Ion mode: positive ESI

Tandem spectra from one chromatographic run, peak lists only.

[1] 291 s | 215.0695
103.0035 6
115.0520 6
139.0267 5
158.9966 6
173.1000 8
182.0913 5
184.1138 26
192.0880 5
194.0932 6
195.0616 14
200.1045 7
204.0644 20
204.2423 5
206.0318 6
206.0655 7
212.1075 40
213.1004 6
215.0689 100

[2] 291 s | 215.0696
84.9944 9
168.9152 5
181.0861 5
183.1069 5
184.1111 49
184.8470 5
186.1185 3
190.0476 31
192.0596 5
204.0623 29
206.0640 13
212.0751 4
212.1075 23
215.0705 100

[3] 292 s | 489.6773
212.1074 6
258.0797 4
268.0970 34
269.1003 5
276.0896 10
294.1009 4
298.0769 5
314.0863 11
316.0872 6
319.0989 8
328.1016 27
333.1138 18
334.1000 5
342.1174 54
343.1189 6
388.1069 4
487.0609 3
489.6771 100

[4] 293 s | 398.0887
240.0749 15
258.0797 22
268.0619 19
276.0892 52
280.0637 20
292.0876 11
294.1024 48
295.1037 20
298.0791 50
316.0851 75
328.0880 13
334.0966 57
336.1167 21
337.1278 18
342.0695 13
346.0929 19
388.0717 16
398.0909 100

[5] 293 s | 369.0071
160.0003 71
212.9754 51
229.0318 71
243.9387 78
256.9546 45
259.0053 49
271.9955 47
272.9728 71
282.1543 61
288.6945 59
288.9870 45
321.1259 75
332.2180 65
343.2344 53
348.9991 100
358.0055 47
367.1726 47
367.2083 69

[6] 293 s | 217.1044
103.0009 6
148.0044 4
151.9379 5
181.0411 4
182.0946 4
184.1135 10
190.0460 10
192.9943 5
199.0538 8
202.0569 5
204.0659 52
206.0613 6
206.1612 5
210.9306 9
212.1038 36
213.0644 8
215.0694 100

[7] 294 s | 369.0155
99.9849 68
177.1198 58
205.9658 48
229.9321 54
247.9297 58
254.9282 52
258.9623 62
295.9579 62
305.0413 50
307.9886 54
313.9337 68
329.7009 50
336.0517 58
338.9991 74
339.7078 60
346.0494 60
348.7243 72
349.0020 100

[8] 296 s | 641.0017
213.0107 16
242.9269 14
260.9128 23
288.0074 23
301.0878 19
314.1469 14
316.2426 18
362.8946 16
371.9096 18
497.2016 16
518.5440 18
536.5889 19
567.0052 15
570.6131 15
577.0891 15
602.0160 18
602.1061 15
640.9969 100

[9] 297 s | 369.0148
151.0069 30
204.8316 34
216.0156 30
228.2852 29
231.0147 42
247.9395 44
264.9834 39
285.9502 34
289.0742 29
290.8434 29
304.9963 35
323.2232 33
326.9616 33
340.0386 29
348.9999 44
350.0084 34
356.0579 37
360.0151 100

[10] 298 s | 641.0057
164.9601 59
186.9923 73
190.0450 76
229.9200 59
286.9817 89
290.1530 81
306.0302 59
360.0150 59
415.4236 68
427.9603 68
431.8302 100
456.4441 70
486.1297 59
578.7665 59
581.0437 62
583.0110 59
597.1219 59
614.9941 62

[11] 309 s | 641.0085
167.0374 31
231.1129 34
244.9250 22
261.1036 25
313.2699 24
370.9671 27
413.9781 32
415.9500 23
452.0937 33
477.9764 27
540.0063 28
548.2325 25
579.4358 31
587.6429 25
595.9965 27
599.0413 25
616.4949 25
641.0010 100

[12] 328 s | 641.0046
135.0449 31
179.0835 42
217.9466 42
295.9828 35
313.0771 32
317.9994 44
430.8386 39
440.1207 42
456.3401 47
501.9897 32
574.9760 32
599.0735 35
602.0259 47
604.0165 34
604.6766 52
613.5300 45
622.0334 40
641.0091 100

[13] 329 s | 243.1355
174.9924 8
177.0037 9
189.1506 5
198.0087 10
200.8717 10
217.0577 10
225.2213 7
239.0500 5
243.1331 100

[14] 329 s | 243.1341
74.9311 6
202.1076 4
204.0145 6
223.0843 6
225.9580 7
227.9458 9
237.9841 6
243.1361 100

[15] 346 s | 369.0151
168.9718 93
212.9865 58
233.0686 71
246.9211 100
247.9256 51
255.9780 71
267.1243 71
289.9391 64
297.9923 69
310.0176 69
314.9543 53
315.9207 64
321.0026 62
328.9955 69
335.0000 60
338.9901 67
345.1501 56
367.2726 76

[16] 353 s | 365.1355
165.0145 8
243.1042 7
243.8683 7
253.1002 6
275.9924 9
281.1572 11
307.1634 8
310.9340 7
320.0201 6
321.0279 6
321.1575 6
324.9754 5
330.1298 6
333.1152 5
335.2433 6
363.3209 5
365.1374 100

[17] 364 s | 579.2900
185.0460 9
192.9270 7
227.0564 7
248.9353 7
269.9416 6
301.1428 100
302.1447 33
350.9676 7
376.0447 8
447.0184 7
459.4949 8
477.8789 8
481.0690 9
503.2297 7
505.9943 6
510.1922 10
533.0845 9
552.7379 9

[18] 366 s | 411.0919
111.1122 8
169.0286 8
175.0189 10
191.0162 7
195.0179 7
205.0870 12
223.1365 9
237.0242 8
248.9112 8
307.8841 6
330.0542 8
346.0171 7
354.0753 9
357.2101 8
360.0267 9
368.9196 8
370.8626 6
411.0956 100

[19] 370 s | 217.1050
74.9315 4
175.0950 10
217.1043 100

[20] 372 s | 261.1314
80.9467 4
123.0396 6
140.1360 7
221.0287 6
223.0968 4
237.9696 5
256.9437 4
261.1292 100

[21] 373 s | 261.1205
178.8930 62
179.0235 83
222.1481 100

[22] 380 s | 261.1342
131.0858 92
159.9613 67
198.9462 92
237.0132 100
238.0162 79

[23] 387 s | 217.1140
126.0098 56
133.9666 50
165.0995 69
173.0100 56
174.9583 100
176.9438 59
184.0187 56
192.9979 56
193.9907 100

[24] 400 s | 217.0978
151.9438 41
193.0004 100
207.1179 54
209.0323 41

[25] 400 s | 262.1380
208.9083 60
218.1197 53
236.9804 60
254.0134 100

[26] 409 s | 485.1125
85.0518 7
97.0661 5
163.9968 5
195.1753 4
212.9933 4
224.0592 3
226.9543 5
228.1091 4
273.0471 3
298.0841 4
300.0312 3
315.2681 4
345.1949 4
372.0729 4
442.0713 4
461.0402 3
479.3376 5
485.1147 100

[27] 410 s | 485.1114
80.9468 5
209.0749 7
223.0576 5
232.9174 5
248.0629 8
277.2070 6
300.9537 5
313.2690 8
318.8678 5
357.1612 7
367.8024 4
402.1805 4
438.1834 6
439.8989 6
462.0884 5
463.3430 5
467.0134 6
485.1155 100

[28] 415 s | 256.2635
100.0225 7
128.9474 6
142.1140 6
166.9241 9
195.0359 5
250.0189 10
256.2614 100

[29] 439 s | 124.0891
123.0905 16
124.0383 13
124.0862 100

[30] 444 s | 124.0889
84.0561 6
115.9610 5
124.0849 100

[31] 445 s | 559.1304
128.9530 5
219.0065 7
220.9251 5
224.0754 7
233.1453 6
356.0722 7
399.0768 5
463.3060 7
469.1667 5
505.2400 7
506.0710 6
506.9785 6
534.0529 6
559.1287 100

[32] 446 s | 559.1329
80.9437 3
151.0558 4
197.0491 3
209.0279 4
225.0392 3
225.0627 2
232.9699 2
261.1247 3
273.9733 3
357.0663 6
361.0160 3
371.1066 2
374.0987 3
375.2062 3
382.6915 3
541.1624 3
556.9598 3
559.1302 100

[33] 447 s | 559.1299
218.9483 4
223.0653 3
226.0449 2
285.0126 3
301.0491 3
353.1388 3
355.0975 3
371.0949 3
371.1535 3
372.0742 2
392.0294 4
430.9976 3
476.5227 3
505.8734 4
557.0379 3
557.3430 3
559.1289 100

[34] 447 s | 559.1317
188.0933 4
213.0618 3
225.0724 5
227.0460 5
228.0460 3
270.0515 5
317.0790 5
358.0451 4
372.1014 5
384.7369 4
448.1213 4
478.9197 4
518.8651 4
538.0107 4
538.5260 4
555.2842 4
557.1804 4
559.1290 100

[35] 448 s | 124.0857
112.0385 5
124.0856 100

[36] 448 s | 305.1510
81.0680 9
137.0942 5
202.0999 6
235.0535 5
281.0855 7
303.1358 5
305.1549 100

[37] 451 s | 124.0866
123.0853 11
124.0396 3
124.0870 100

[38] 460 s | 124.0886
123.0892 11
123.9605 5
124.0545 4
124.0858 100

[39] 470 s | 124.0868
107.0555 4
124.0865 100

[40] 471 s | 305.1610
147.0121 3
246.0352 3
259.9659 3
262.9360 4
305.1569 100

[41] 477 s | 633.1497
129.9871 3
169.0853 3
177.0127 3
223.0729 4
225.0866 3
285.0160 3
297.9689 3
300.0499 4
361.0087 3
371.0992 4
372.1011 4
447.1015 3
491.3366 3
528.4611 2
575.8089 3
591.2270 3
631.1702 3
633.1523 100

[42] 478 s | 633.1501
121.0261 2
223.0647 2
298.0821 3
299.0695 4
349.1615 3
355.0616 2
356.0677 6
357.0676 5
371.0978 4
372.0900 4
373.0966 4
433.0757 2
446.0747 2
446.1255 3
484.2755 2
507.7998 2
628.7202 2
633.1528 100

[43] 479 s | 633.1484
198.1823 5
211.0937 4
223.0626 5
225.0594 3
341.3386 5
355.0721 8
355.9170 3
357.0663 5
371.2803 3
372.1024 4
374.1016 5
389.1047 4
413.9934 3
445.1163 3
497.0494 5
574.2545 3
630.9775 3
633.1528 100

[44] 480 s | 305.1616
90.9798 8
190.8973 10
242.8844 10
305.1572 100

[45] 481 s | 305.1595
163.9028 60
167.9972 100
219.1269 53
261.2542 56
303.1380 42

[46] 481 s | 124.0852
77.4999 6
124.0840 100

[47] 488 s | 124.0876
123.0916 13
124.0858 100

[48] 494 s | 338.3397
83.0827 5
97.1010 6
109.0993 11
111.0778 10
112.0800 5
123.1190 5
153.1615 6
177.1612 6
193.1799 5
195.1241 5
198.0674 6
268.2502 6
303.3015 8
320.1716 6
321.2868 6
321.3231 9
322.3215 9
338.3397 100

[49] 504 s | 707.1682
117.0924 4
118.9967 4
129.0841 3
184.8864 4
257.1600 4
284.0368 5
287.0266 5
299.0407 4
300.0593 4
357.0660 5
371.1026 8
373.1040 5
445.1223 4
655.2897 4
677.3424 6
679.8751 4
693.5364 4
707.1667 100

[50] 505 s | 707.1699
126.0427 2
190.9029 3
224.0757 2
269.0974 3
286.0068 2
299.0687 3
300.0602 4
301.0607 2
305.9612 2
357.0672 3
360.0271 2
373.1333 2
374.1054 2
445.1186 3
447.1214 2
542.4883 2
643.9811 3
707.1688 100

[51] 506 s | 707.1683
184.8907 5
190.8923 4
225.0455 3
233.0583 3
242.8326 3
261.1438 3
296.0808 3
297.0819 3
357.0672 5
369.3515 3
372.1021 5
373.1106 4
399.1605 3
431.0782 4
456.7984 3
612.0314 3
669.1317 3
707.1653 100

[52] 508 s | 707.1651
80.9457 6
190.8988 5
215.0917 5
225.0482 8
300.0696 5
302.0566 7
356.0836 7
357.0710 6
369.7981 5
371.8222 5
372.7878 5
394.3823 5
429.0917 10
465.3119 6
496.7006 9
517.3629 7
543.1541 5
707.1655 100

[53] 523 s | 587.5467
80.9456 8
113.0666 9
129.9877 8
175.0292 7
184.8846 9
253.1082 10
256.9878 8
269.0931 9
271.2014 8
344.8050 9
349.9713 10
416.7750 11
475.9940 10
521.8331 8
558.0115 15
585.5641 8
586.0449 12
587.5519 100

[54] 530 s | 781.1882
163.1510 3
225.0451 5
231.1485 3
266.0157 3
279.9977 3
284.8087 5
286.0136 4
299.0572 6
356.0769 5
357.0692 5
371.1077 4
372.0920 6
373.0948 3
401.9798 3
410.8606 3
444.1760 3
586.8250 3
781.1849 100

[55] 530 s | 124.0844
83.0596 4
116.9715 1
124.0861 100

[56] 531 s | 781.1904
178.0607 3
198.9555 3
281.0567 4
285.0092 5
287.0098 4
289.0120 3
297.0842 5
298.0886 4
300.0629 4
355.0668 5
356.0691 6
372.1005 7
373.0914 4
521.1314 4
529.7082 3
591.0707 3
610.2842 3
781.1869 100

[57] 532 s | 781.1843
192.0711 8
223.0991 6
251.1243 10
284.8209 13
285.0049 7
295.1473 8
316.1002 7
330.0429 8
357.0679 10
371.0995 6
372.0952 6
447.0961 7
484.6999 6
585.6193 8
690.6215 8
698.3800 7
739.0105 6
781.1843 100

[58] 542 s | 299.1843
160.9150 7
171.1058 6
184.8859 11
191.1815 7
252.8803 6
253.1761 9
299.1824 100

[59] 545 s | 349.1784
211.0997 5
239.1521 6
347.1690 6
347.3275 6
349.1787 100

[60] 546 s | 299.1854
132.0955 7
175.0203 5
184.8905 7
253.1822 21
297.2453 6
299.1877 100

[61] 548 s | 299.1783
177.1177 11
214.1147 9
239.0274 9
256.9149 5
299.1820 100

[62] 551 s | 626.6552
190.9022 16
191.9006 5
267.9006 4
274.9312 8
331.9600 4
332.9350 4
393.9601 4
459.0002 5
478.9856 6
541.0032 7
542.0107 5
559.0164 4
622.9592 5
623.0307 100
624.0339 50
625.0436 7

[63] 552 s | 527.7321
123.0371 6
140.1451 10
158.9689 7
184.8944 11
188.9058 6
190.8989 100
206.9208 5
208.9156 19
231.9278 6
241.0401 5
245.1122 7
257.0435 6
284.8134 7
312.0961 6
360.1964 6
473.3470 6

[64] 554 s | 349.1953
147.0685 44
210.0523 58
283.1106 50
293.1874 60
347.1709 100

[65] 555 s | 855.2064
190.9009 10
208.9156 9
224.0654 9
255.1476 7
262.1416 7
283.0504 8
299.0589 9
300.0574 10
351.2103 8
353.9862 7
356.8023 7
358.9922 8
371.1020 10
447.1166 7
522.9332 11
579.7595 8
851.2406 9
855.2155 100

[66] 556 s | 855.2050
149.0476 8
190.8971 9
249.8667 8
282.8201 10
283.0281 7
297.0817 12
300.0619 12
301.0622 11
322.1341 7
348.1076 7
355.0836 7
357.0718 10
366.1341 8
372.1102 10
373.1030 12
446.1256 22
507.1241 7
855.2045 100

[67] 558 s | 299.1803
148.9570 6
162.9111 6
184.8830 7
202.8959 7
219.9856 6
233.8937 8
238.0893 6
239.2382 6
253.1724 7
259.1862 5
273.1177 7
283.1809 8
297.1874 8
299.1809 100

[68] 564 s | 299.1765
99.0787 65
150.9995 43
174.0991 57
184.8863 43
217.1010 81
253.1758 100
255.1502 51
297.1715 59
297.2314 70

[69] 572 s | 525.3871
80.9397 7
190.8993 100
191.9043 12
193.0826 6
206.9164 9
208.9061 10
210.9027 7
255.0784 11
269.1341 11
295.0923 7
296.8700 8
358.8123 7
388.1415 7
477.8230 8
522.5933 9
523.2360 11
523.6071 12
525.3878 77

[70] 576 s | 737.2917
117.9665 6
137.0549 9
192.9150 9
206.8894 7
212.0896 7
225.1057 8
235.0525 9
235.1285 8
285.8696 7
302.9708 8
367.1614 11
418.3401 8
442.2951 9
458.2639 7
569.3799 100
570.3907 31
571.3961 9
596.1645 8

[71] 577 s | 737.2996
159.0395 8
189.0108 8
194.0416 7
203.0629 6
235.1287 7
259.1133 7
293.1400 7
345.1460 6
358.8131 7
406.2018 9
457.2614 6
566.9847 7
569.3860 100
570.2838 11
570.3979 19
570.9661 6
571.3865 15
715.5593 7

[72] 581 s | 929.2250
217.1011 10
223.0615 13
261.1295 16
265.9529 13
285.0058 10
321.0107 11
344.7699 9
355.0625 13
356.0280 15
356.0626 23
371.0999 11
372.1035 14
416.8982 9
423.2073 12
462.6617 9
545.0001 10
925.2620 15
929.2264 100

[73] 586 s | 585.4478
80.9468 11
90.9766 4
107.9649 5
120.9871 5
162.9091 4
189.0172 4
189.9212 4
190.9057 12
250.9989 5
253.1623 6
332.9711 6
372.8331 5
485.3938 6
488.0027 6
502.9326 4
530.3871 5
537.9153 6
585.4471 100

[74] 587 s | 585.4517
80.9486 4
129.9857 2
173.0707 2
175.0713 2
190.9009 4
199.0315 2
208.9213 2
248.8568 4
249.8788 2
251.8651 2
258.9340 2
312.0925 2
392.8553 2
418.9914 2
424.8022 2
529.3958 2
532.3964 2
585.4492 100
